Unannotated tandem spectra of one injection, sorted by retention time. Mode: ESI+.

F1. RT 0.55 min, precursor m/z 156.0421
1. (156.0419,999)
2. (113.9636,571)
3. (72.9373,377)
4. (131.9742,224)
5. (74.0965,155)
6. (90.9477,143)
7. (132.9583,72)
8. (115.9641,66)
9. (132.9772,45)
10. (142.9672,44)
11. (64.9814,31)
12. (146.0135,28)

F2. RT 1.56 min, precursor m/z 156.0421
1. (156.0422,999)
2. (113.9638,565)
3. (72.9373,408)
4. (131.9742,263)
5. (90.9475,235)
6. (74.0967,222)
7. (115.9638,82)
8. (132.9588,74)
9. (114.9665,53)
10. (145.1089,46)
11. (83.9297,42)

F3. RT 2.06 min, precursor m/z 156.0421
1. (156.0420,999)
2. (113.9636,622)
3. (72.9374,568)
4. (131.9741,319)
5. (90.9477,286)
6. (130.0629,104)
7. (74.0967,101)
8. (115.9638,99)
9. (114.9651,70)
10. (132.9755,63)
11. (96.9375,51)
12. (74.9377,48)
13. (102.9476,47)
14. (134.0116,46)

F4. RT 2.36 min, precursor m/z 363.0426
1. (353.0592,999)
2. (335.0477,373)
3. (363.0425,316)
4. (208.0387,236)
5. (226.0500,137)
6. (84.9598,83)
7. (180.0445,50)
8. (354.0631,49)
9. (317.0389,44)
10. (336.0511,27)
11. (155.0729,22)
12. (205.8381,22)

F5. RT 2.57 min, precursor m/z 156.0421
1. (156.0421,999)
2. (113.9636,704)
3. (72.9373,601)
4. (131.9744,339)
5. (90.9477,263)
6. (74.0966,160)
7. (115.9637,152)
8. (114.9665,139)
9. (73.9378,64)
10. (130.0633,59)
11. (108.9583,42)
12. (132.9754,42)
13. (91.9471,34)
14. (133.9752,34)

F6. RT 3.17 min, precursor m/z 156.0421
1. (156.0421,999)
2. (72.9373,873)
3. (113.9635,774)
4. (131.9739,354)
5. (90.9477,287)
6. (74.0966,200)
7. (115.9639,151)
8. (114.9658,72)
9. (134.0120,62)
10. (74.9376,56)
11. (73.9376,50)
12. (130.0624,49)
13. (132.9761,43)
14. (142.9663,33)

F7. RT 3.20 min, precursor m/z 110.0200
1. (87.0041,999)
2. (72.9373,151)
3. (90.9475,114)
4. (67.0545,68)
5. (96.0091,53)
6. (77.9987,44)
7. (69.9343,34)
8. (66.9240,28)
9. (53.0453,26)
10. (81.0700,26)

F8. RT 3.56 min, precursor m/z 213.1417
1. (213.1415,999)
2. (145.0430,401)
3. (129.0478,291)
4. (195.1315,172)
5. (197.1093,95)
6. (149.9403,69)
7. (99.1315,51)
8. (201.2189,47)
9. (61.0107,38)
10. (61.9970,37)

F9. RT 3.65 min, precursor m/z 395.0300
1. (385.0499,999)
2. (367.0387,774)
3. (386.0553,126)
4. (370.0239,111)
5. (120.0409,79)
6. (366.8197,76)
7. (103.0068,75)
8. (93.1268,65)
9. (102.9666,63)

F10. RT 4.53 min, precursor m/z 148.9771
1. (121.0283,999)
2. (148.9772,321)
3. (107.9602,306)
4. (106.9760,202)

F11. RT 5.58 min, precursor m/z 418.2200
1. (119.0854,999)
2. (120.0888,697)
3. (121.0919,172)
4. (86.2621,15)
5. (62.3611,15)
6. (90.6803,15)
7. (116.7301,15)
8. (86.1738,14)
9. (59.7250,12)

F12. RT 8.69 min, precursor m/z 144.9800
1. (121.9660,999)
2. (62.9294,205)
3. (103.9554,195)
4. (144.9820,24)
5. (122.9696,17)

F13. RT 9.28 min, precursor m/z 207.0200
1. (115.9641,999)
2. (133.9745,325)
3. (165.1139,160)
4. (184.0017,90)
5. (124.0865,56)

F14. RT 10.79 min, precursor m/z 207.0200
1. (115.9639,999)
2. (133.9745,446)
3. (116.9716,100)
4. (184.0016,71)
5. (69.9191,58)
6. (128.8855,52)
7. (106.8923,51)
8. (156.9104,49)

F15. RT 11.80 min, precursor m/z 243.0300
1. (193.0031,999)
2. (243.0302,675)
3. (148.9769,438)
4. (220.0145,296)
5. (202.0036,195)
6. (219.0190,185)
7. (106.9506,84)
8. (162.9930,81)
9. (199.0032,53)
10. (71.0857,48)

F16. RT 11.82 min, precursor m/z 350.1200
1. (268.0612,999)
2. (309.0877,318)
3. (265.3265,70)
4. (192.1969,57)
5. (156.9702,55)
6. (71.9197,53)
7. (72.0599,50)

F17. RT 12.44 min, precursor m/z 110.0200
1. (87.0040,999)
2. (72.9374,476)
3. (69.9342,306)
4. (90.9475,190)
5. (96.0092,130)
6. (70.9421,113)
7. (67.0545,49)
8. (77.9988,40)
9. (105.0029,34)
10. (55.9348,30)
11. (67.9535,23)

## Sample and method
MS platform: Q Exactive
Method: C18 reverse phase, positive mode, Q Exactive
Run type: blank
Project: ONR Primary - Stool
